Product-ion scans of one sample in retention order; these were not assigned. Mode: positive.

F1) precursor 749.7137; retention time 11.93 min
285.243;34
469.277;100
470.282;28
494.558;25
495.587;25
521.309;54
522.312;25
709.382;84
710.380;60
711.378;62
712.383;29
746.848;54
747.532;30
747.857;47

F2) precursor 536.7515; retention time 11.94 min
264.271;75
268.972;53
284.293;100
311.278;45
318.804;52
324.356;55
362.922;48
378.970;54
437.374;50
453.778;73
533.471;48
533.557;94
534.428;46
534.572;57

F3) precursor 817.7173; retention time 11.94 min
181.194;8
186.167;7
226.949;27
320.875;8
430.917;11
469.277;8
522.314;7
566.879;7
651.709;7
749.516;100
750.517;40
751.526;24
771.482;10
785.552;11

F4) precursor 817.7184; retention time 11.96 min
226.951;34
388.856;13
426.173;10
469.275;22
470.278;10
749.515;100
750.516;50
751.523;11
752.544;10
773.518;11
814.578;32
815.091;11
815.515;21
816.048;11

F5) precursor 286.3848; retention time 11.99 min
106.089;26
158.094;24
191.185;32
194.848;40
207.180;34
217.090;27
218.094;34
223.174;30
263.008;29
268.265;26
269.332;24
284.200;27
284.291;24
284.328;100

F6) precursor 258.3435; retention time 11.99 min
173.112;48
177.126;42
180.988;74
188.086;56
195.170;43
200.200;29
220.103;34
243.177;46
256.199;30
256.300;100

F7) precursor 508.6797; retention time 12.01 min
213.944;41
242.285;55
256.260;100
270.322;68
280.885;43
282.320;38
284.296;100
298.202;42
352.827;38
371.164;64
415.781;38
505.509;39
506.460;38
506.523;52

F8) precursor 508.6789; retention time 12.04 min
87.973;31
226.960;23
256.261;100
257.259;24
284.298;70
285.298;36
306.905;25
492.545;30
505.509;24
505.846;24
506.307;26
506.529;33
506.569;32
506.998;23

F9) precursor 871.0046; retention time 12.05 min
158.964;16
226.950;100
226.983;21
328.223;10
362.929;24
365.226;11
430.916;11
464.892;10
566.885;31
669.520;15
686.451;11
739.746;11
849.815;10
868.547;15

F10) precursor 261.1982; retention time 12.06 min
53.902;21
106.079;25
121.968;22
128.090;20
178.989;100
188.982;30
190.849;27
219.094;25
221.152;27
236.115;26
259.122;40
259.163;23
259.283;67
261.197;24

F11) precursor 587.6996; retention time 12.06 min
149.062;79
205.200;76
218.929;94
221.066;74
265.181;74
266.973;75
284.287;61
323.250;63
331.193;68
348.244;100
356.336;79
550.408;63
584.617;63
585.382;72

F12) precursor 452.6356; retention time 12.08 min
187.042;88
200.237;78
221.851;80
226.247;82
226.954;100
254.286;93
261.025;88
324.374;80
333.115;83
385.187;83
417.491;87
425.945;100
450.180;87
450.391;98

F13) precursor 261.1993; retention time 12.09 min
130.089;44
135.039;48
147.118;52
157.856;55
158.026;42
163.854;51
178.986;86
190.987;39
224.145;54
245.885;44
258.279;53
259.134;100
259.285;48

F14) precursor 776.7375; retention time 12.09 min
146.121;23
158.963;25
226.951;45
243.081;27
243.938;27
300.967;21
469.278;100
470.291;20
494.559;33
522.598;33
547.312;26
692.845;23
772.857;24
774.868;41

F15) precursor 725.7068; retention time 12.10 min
226.952;40
305.171;42
320.859;60
362.932;51
458.378;45
513.187;48
521.145;48
590.480;55
646.909;43
657.365;58
685.435;100
707.824;52
723.504;49
724.002;46

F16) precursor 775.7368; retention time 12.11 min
111.041;61
226.949;71
269.305;58
362.927;77
469.280;84
494.563;58
522.604;73
547.323;68
548.323;100
772.483;76
772.645;69
772.685;72
772.859;92
773.495;58

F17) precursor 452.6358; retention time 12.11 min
145.086;71
188.982;59
212.251;58
226.219;71
226.248;100
241.266;59
242.287;75
254.278;94
320.871;81
339.170;67
371.159;62
385.189;64
450.306;72
450.513;67

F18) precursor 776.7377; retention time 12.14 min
203.059;25
226.949;66
289.243;25
430.907;37
469.275;31
472.898;23
497.309;100
498.312;28
519.294;53
522.598;43
566.894;22
773.653;26
773.867;33
774.885;59

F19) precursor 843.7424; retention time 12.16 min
497.307;12
498.326;3
519.293;6
520.286;3
537.293;3
559.285;5
587.427;3
775.534;100
776.539;46
777.541;11
797.513;5
798.526;4
840.664;3
841.705;4

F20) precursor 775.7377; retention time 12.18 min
239.235;7
243.083;8
313.274;20
497.308;100
498.311;35
499.312;9
519.290;67
520.294;17
522.590;8
773.871;9

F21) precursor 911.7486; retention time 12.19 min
226.951;14
231.148;7
298.964;6
494.563;11
497.306;22
498.306;14
519.297;15
523.592;5
673.753;6
775.530;100
776.537;53
777.539;28
908.686;5
909.669;9

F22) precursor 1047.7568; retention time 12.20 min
497.308;23
519.287;15
523.587;16
559.281;17
634.886;14
775.535;100
776.532;58
777.528;27
797.509;31
798.510;14
838.818;15
865.489;14
1001.479;21
1043.740;15

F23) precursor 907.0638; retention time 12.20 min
158.962;31
226.950;100
294.936;13
325.144;10
362.924;19
430.911;29
497.309;12
522.596;10
702.859;27
770.859;22
775.529;82
776.531;37
865.497;10
904.584;12

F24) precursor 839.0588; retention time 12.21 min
158.961;14
226.950;89
362.923;21
430.916;41
497.301;30
498.895;16
566.887;27
567.897;14
634.864;14
702.861;42
703.912;14
775.529;100
776.533;20
797.511;15

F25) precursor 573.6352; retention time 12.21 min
179.180;50
226.952;74
298.280;44
370.764;44
371.161;100
392.324;42
437.232;42
440.872;44
464.179;42
507.121;42
530.519;48
531.531;53
570.059;50
571.463;75

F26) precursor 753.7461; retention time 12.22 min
226.949;41
313.276;43
497.306;90
498.319;53
499.316;32
525.231;31
525.340;35
695.335;31
709.378;57
710.376;100
711.382;59
712.378;62
750.523;35
751.514;43

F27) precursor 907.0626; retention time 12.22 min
226.951;100
362.929;44
363.934;10
430.912;10
454.486;10
494.562;12
497.305;13
522.590;10
634.873;38
702.856;11
703.863;14
770.845;16
775.537;53
776.522;18

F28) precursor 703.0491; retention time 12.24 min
158.962;29
226.952;80
227.955;8
294.939;18
362.927;33
363.928;7
430.914;100
431.915;16
466.537;15
498.896;14
566.893;19
698.487;11
699.493;10
701.534;20

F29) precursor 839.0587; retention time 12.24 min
158.962;21
226.949;100
227.954;12
347.254;13
362.924;17
430.913;16
498.902;11
566.889;33
702.863;42
753.538;10
770.838;10
775.533;33
835.604;11
837.553;14

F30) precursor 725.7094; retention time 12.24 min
146.120;19
184.888;18
226.948;45
349.240;19
430.903;20
451.218;20
472.369;19
683.067;19
685.430;100
685.831;20
686.444;39
687.443;30
723.500;29
723.562;19

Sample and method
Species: Cyanobacteria
MS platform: maXis
Preparation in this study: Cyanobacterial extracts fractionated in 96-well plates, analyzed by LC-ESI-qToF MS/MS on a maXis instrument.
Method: LC-ESI-qToF MS/MS, maXis
Title: Cyanobacteria
